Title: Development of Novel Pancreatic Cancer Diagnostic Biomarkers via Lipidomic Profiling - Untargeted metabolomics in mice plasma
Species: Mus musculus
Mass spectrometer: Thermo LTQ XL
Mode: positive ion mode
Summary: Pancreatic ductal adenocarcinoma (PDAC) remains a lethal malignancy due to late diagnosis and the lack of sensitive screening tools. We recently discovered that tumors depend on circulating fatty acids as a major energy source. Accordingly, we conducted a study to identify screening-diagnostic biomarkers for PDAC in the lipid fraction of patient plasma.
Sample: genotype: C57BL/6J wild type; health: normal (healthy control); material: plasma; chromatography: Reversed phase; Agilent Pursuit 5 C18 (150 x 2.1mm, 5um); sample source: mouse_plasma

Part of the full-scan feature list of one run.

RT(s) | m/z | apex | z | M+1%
552 | 813.681 | 7.5e5 | - | -
556 | 309.202 | 4.6e5 | - | -
558 | 104.106 | 7.0e5 | - | -
560 | 259.200 | 1.1e6 | - | -
566 | 104.106 | 6.7e5 | - | -
566 | 259.263 | 7.0e5 | - | -
567 | 259.281 | 7.0e5 | - | -
567 | 259.189 | 1.2e6 | - | -
574 | 259.281 | 6.3e5 | - | -
575 | 259.200 | 1.1e6 | - | -
583 | 259.189 | 1.4e6 | - | -
585 | 104.106 | 6.8e5 | - | -
585 | 171.098 | 5.4e5 | - | -
592 | 259.281 | 6.7e5 | - | -
603 | 258.278 | 4.5e6 | 1 | 17
604 | 259.200 | 1.3e6 | - | -
608 | 536.573 | 3.0e6 | 1 | 36
613 | 259.212 | 1.0e6 | - | -
621 | 171.098 | 5.6e5 | - | -
622 | 259.189 | 1.1e6 | - | -
635 | 259.281 | 5.4e5 | - | -
639 | 483.453 | 5.9e5 | - | -
646 | 259.281 | 7.0e5 | - | -
651 | 482.951 | 1.0e6 | - | -
655 | 115.014 | 5.0e5 | - | -
657 | 461.354 | 5.3e5 | - | -
670 | 383.814 | 6.9e5 | - | -
672 | 483.453 | 6.1e5 | - | -
677 | 115.014 | 5.2e5 | - | -
690 | 483.453 | 5.8e5 | - | -
699 | 115.014 | 5.5e5 | - | -
706 | 135.101 | 4.9e5 | - | -
712 | 629.577 | 6.8e5 | - | -
715 | 115.014 | 5.3e5 | - | -
724 | 279.158 | 1.7e6 | - | -
729 | 522.558 | 9.4e5 | - | -
729 | 135.101 | 4.8e5 | - | -
734 | 259.189 | 1.5e6 | - | -
734 | 135.101 | 5.4e5 | - | -
764 | 414.266 | 4.4e5 | - | -
777 | 282.174 | 4.8e5 | - | -
784 | 391.282 | 1.0e6 | - | -
787 | 282.174 | 5.1e5 | - | -
789 | 414.267 | 5.2e5 | - | -
796 | 135.101 | 5.3e5 | - | -
797 | 171.098 | 6.9e5 | - | -
815 | 533.524 | 6.2e6 | 1 | 34
823 | 149.022 | 1.4e6 | - | -
835 | 414.267 | 5.5e5 | - | -
842 | 135.101 | 4.8e5 | - | -
880 | 158.963 | 5.4e5 | - | -
882 | 83.046 | 5.6e5 | - | -
889 | 158.963 | 4.6e5 | - | -
906 | 83.046 | 6.4e5 | - | -
925 | 281.171 | 4.0e6 | - | -
925 | 414.267 | 5.7e5 | - | -
928 | 302.143 | 1.4e6 | - | -
928 | 393.295 | 7.8e5 | - | -
932 | 209.051 | 1.2e6 | - | -
933 | 143.045 | 1.3e6 | - | -
933 | 83.046 | 7.8e5 | - | -
940 | 83.046 | 5.2e5 | - | -
942 | 115.014 | 7.7e5 | - | -
952 | 83.046 | 7.1e5 | - | -
952 | 282.174 | 6.0e5 | - | -
974 | 561.555 | 1.4e6 | - | -
980 | 185.092 | 1.5e6 | - | -
983 | 301.139 | 8.3e6 | - | -
983 | 414.267 | 5.4e5 | - | -
990 | 83.046 | 6.7e5 | - | -
997 | 309.202 | 1.0e6 | - | -
1008 | 83.046 | 5.1e5 | - | -
1020 | 83.046 | 7.2e5 | - | -
1021 | 413.264 | 2.2e6 | - | -
1021 | 365.301 | 1.2e6 | - | -
1036 | 195.035 | 7.7e5 | - | -
1043 | 288.288 | 3.7e5 | - | -
1046 | 179.063 | 3.8e5 | - | -
1053 | 158.963 | 2.4e6 | - | -
1053 | 294.937 | 7.2e5 | - | -
1053 | 362.924 | 6.5e5 | - | -
1053 | 118.122 | 5.5e5 | - | -
1054 | 226.950 | 3.7e6 | - | -
1055 | 90.976 | 1.2e6 | - | -
1055 | 83.046 | 1.1e6 | - | -
1055 | 134.117 | 5.5e5 | - | -
1059 | 288.920 | 4.3e5 | - | -
1061 | 220.933 | 5.2e5 | - | -
1066 | 116.985 | 4.5e5 | - | -
1066 | 145.016 | 7.6e6 | - | -
1066 | 205.074 | 5.9e6 | 1 | 7
1066 | 189.096 | 3.8e6 | 1 | 13
1066 | 161.065 | 1.0e6 | - | -
1066 | 129.039 | 1.0e6 | - | -
1066 | 274.974 | 5.2e5 | - | -
1067 | 177.042 | 8.5e5 | - | -
1067 | 163.027 | 4.9e5 | - | -
1071 | 143.045 | 3.4e5 | - | -
1077 | 185.092 | 4.0e5 | - | -
1086 | 391.282 | 2.5e5 | - | -
1097 | 149.040 | 4.0e5 | - | -
1110 | 195.035 | 3.3e5 | - | -
1110 | 391.282 | 2.9e5 | - | -
1112 | 149.116 | 2.7e5 | - | -
1147 | 115.251 | 3.3e5 | - | -
1153 | 115.252 | 3.3e5 | - | -
1153 | 149.116 | 3.0e5 | - | -
1166 | 149.035 | 5.7e5 | - | -
1170 | 149.023 | 6.9e5 | - | -
1172 | 149.033 | 6.1e5 | - | -
1186 | 149.033 | 6.1e5 | - | -
1190 | 205.085 | 3.0e5 | - | -
